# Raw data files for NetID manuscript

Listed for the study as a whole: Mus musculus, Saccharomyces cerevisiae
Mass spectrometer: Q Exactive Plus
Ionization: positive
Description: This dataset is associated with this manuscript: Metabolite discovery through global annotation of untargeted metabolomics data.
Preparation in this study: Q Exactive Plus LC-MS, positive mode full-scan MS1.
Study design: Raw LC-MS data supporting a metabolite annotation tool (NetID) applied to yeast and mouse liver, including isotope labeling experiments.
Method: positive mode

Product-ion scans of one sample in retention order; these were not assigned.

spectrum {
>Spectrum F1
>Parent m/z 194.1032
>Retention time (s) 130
	166.0862/10000
	149.0596/4542
	91.0542/4186
	135.0439/3366
	194.1025/2962
	152.0817/2331
	58.0654/1711
	176.1070/1681
	102.0549/1672
	95.0603/1527
	95.0855/1504
	138.9926/1179
	192.0555/989
	176.0818/936
	83.0603/910
	145.0783/874
	121.0589/772
	133.9746/739
	176.0704/731
	148.0868/725
	123.0804/700
	134.0712/696
	72.0807/696
	112.0756/653
	115.9640/652
	177.1022/642
	148.1120/609
	176.1433/590
	70.0651/577
	121.0648/557
	166.1589/555
	148.0967/533
	148.0756/521
	138.0912/509
	177.0765/509
	152.1069/497
}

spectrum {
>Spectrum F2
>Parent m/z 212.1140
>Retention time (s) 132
	58.0654/10000
	91.0542/1723
	130.1226/1665
	184.0967/1564
	108.0807/1551
	212.1128/997
	166.0861/996
	167.0701/947
	123.0804/908
	194.0812/898
	83.0855/884
	95.0854/783
	72.0444/762
	188.8900/757
	139.0752/744
	120.0807/739
	72.0807/691
	194.1538/606
	179.8896/593
	110.0712/572
	81.0698/562
	148.0756/534
	152.1070/504
	69.0699/477
	100.1120/458
	194.1174/451
	112.0757/431
	153.0657/403
	113.0596/397
	109.1011/266
	84.0443/264
	138.0912/260
	137.9675/257
	85.0647/238
	170.1174/234
}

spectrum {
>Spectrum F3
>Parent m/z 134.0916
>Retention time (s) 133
	81.0698/10000
	86.0964/9966
	87.0738/6175
	107.0603/4684
	116.1070/2588
	72.0807/1609
	87.0819/1555
	106.0651/1501
	80.0494/1456
	93.0447/1058
	79.0541/779
	98.0964/596
	88.0755/540
	70.0651/488
}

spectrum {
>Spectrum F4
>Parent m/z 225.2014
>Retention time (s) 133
	180.1017/10000
	163.0752/5469
	208.0966/3250
	135.0804/3093
	100.1120/2925
	83.0603/2100
	202.0135/1688
	109.1012/1559
	152.1070/1427
	155.1066/1403
	201.9293/1361
	137.0960/1344
	91.0542/1310
	95.0854/1183
	107.0855/1167
	207.1128/1160
	69.0335/1143
	81.0698/1130
	86.0600/1121
	96.9951/1107
	179.1066/1076
	119.0855/993
	166.0862/974
	197.1284/922
	122.9841/876
	83.0855/873
	105.0698/564
	125.0709/519
	140.9947/518
	121.1011/506
	92.0575/482
	69.0700/470
	197.1216/463
	161.1323/448
	85.0648/446
	139.9146/443
}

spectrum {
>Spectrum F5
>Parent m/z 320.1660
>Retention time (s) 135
	91.0542/10000
	228.2319/4366
	58.0654/3351
	212.2371/1273
	136.1120/986
	182.0810/860
	154.0861/438
	183.1742/428
	141.0784/401
	69.0699/365
	83.0855/334
	97.1011/314
}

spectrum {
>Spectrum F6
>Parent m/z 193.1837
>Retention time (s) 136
	133.9746/10000
	115.9640/8961
	156.9906/3869
	83.0603/3413
	134.0811/2288
	165.1134/2168
	148.0868/1520
	170.0236/1113
	168.0079/997
	169.9858/997
	69.0699/973
	184.0014/969
	95.0855/945
	122.0712/835
	175.1480/804
	107.0855/797
	95.0603/770
	111.0553/770
	175.1081/745
	133.1011/744
	119.0856/739
	72.0808/731
	88.0757/715
	175.0694/708
	147.1168/637
	157.0978/622
	97.0648/607
	176.0817/598
	175.1117/597
	151.1118/586
	135.1167/547
	165.1022/526
	81.0447/512
	165.9909/499
	176.1069/496
	116.9719/493
}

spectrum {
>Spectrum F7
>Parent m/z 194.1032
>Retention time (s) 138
	166.0862/10000
	91.0542/5033
	149.0597/4967
	135.0440/4340
	194.1024/3129
	176.1069/2413
	152.0818/2060
	102.0549/1576
	58.0654/1481
	72.0807/1419
	148.0968/1411
	138.9926/1302
	95.0603/1274
	95.0855/1183
	176.0705/1099
	110.0713/1016
	138.0912/915
	148.0868/873
	145.0783/830
	176.0817/823
	115.9640/806
	192.0555/799
	124.0393/793
	90.0549/789
	123.0804/743
	83.0603/659
	148.0755/659
	121.0648/654
	176.0917/648
	112.0757/642
	133.9745/633
	149.0710/630
	121.0589/586
	135.0916/543
	136.0755/357
	93.0698/348
}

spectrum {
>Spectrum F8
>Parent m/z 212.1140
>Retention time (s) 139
	58.0654/10000
	91.0542/2080
	130.1226/1815
	108.0807/1171
	83.0855/1074
	184.0968/900
	167.0703/865
	120.0807/845
	123.0802/751
	212.1130/718
	194.0811/698
	188.8898/660
	139.0752/634
	95.0855/613
	69.0699/602
	110.0712/535
	185.0818/532
	55.0545/519
	81.0698/515
	194.1176/506
	67.0543/487
	179.8895/464
	166.0862/459
	194.1538/449
	113.0596/448
	72.0807/433
	70.0651/415
	100.1120/379
	149.1324/372
	153.0545/242
	170.1175/237
	149.0597/226
	57.0701/211
	114.0913/209
}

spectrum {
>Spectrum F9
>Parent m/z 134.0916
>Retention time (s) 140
	86.0964/10000
	81.0699/9473
	87.0738/4213
	107.0603/3639
	116.1070/2613
	87.0819/1375
	72.0807/1261
	80.0494/1258
	106.0651/1085
	93.0447/881
	79.0542/818
	98.0964/744
}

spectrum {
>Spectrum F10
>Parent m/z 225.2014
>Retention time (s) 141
	180.1017/10000
	163.0752/5063
	135.0803/3789
	208.0966/3328
	100.1120/2573
	95.0854/1957
	109.1011/1952
	137.0960/1791
	197.1284/1775
	57.0701/1769
	155.1063/1742
	91.0542/1489
	83.0603/1445
	69.0699/1170
	152.1070/997
	179.0895/974
	107.0855/950
	179.1065/925
	123.1169/920
	139.9147/904
	81.0698/891
	96.9951/840
	123.0805/836
	86.0600/557
	202.0135/533
	207.1126/513
	93.0699/510
	122.9841/498
	111.0805/498
	69.0335/492
	104.0705/464
	140.9947/446
	119.0855/431
	121.1011/430
	95.0491/423
	191.0701/414
}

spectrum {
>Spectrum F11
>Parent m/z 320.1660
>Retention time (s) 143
	91.0542/10000
	228.2319/4373
	58.0654/3320
	212.2371/1116
	182.0810/885
	136.1120/874
	154.0861/625
	183.1743/566
	141.0785/417
	69.0699/353
	83.0855/331
	97.1011/268
}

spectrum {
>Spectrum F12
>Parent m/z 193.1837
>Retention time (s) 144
	133.9746/10000
	115.9640/9083
	156.9906/4503
	83.0603/3098
	134.0811/1888
	165.1134/1626
	184.0015/1290
	148.0868/1157
	169.9857/1118
	109.1012/1063
	147.1168/1030
	133.1011/978
	69.0699/966
	119.0855/841
	157.0977/829
	115.0542/826
	111.0553/770
	95.0603/714
	72.0808/711
	97.0648/710
	95.0855/705
	81.0699/701
	91.0542/694
	122.0713/674
	168.0080/641
	93.0699/630
	175.0421/594
	123.1167/593
	117.9797/588
	175.1481/581
	107.0855/574
	81.0447/572
	176.0816/571
	135.0804/564
	105.0699/560
	151.1117/558
}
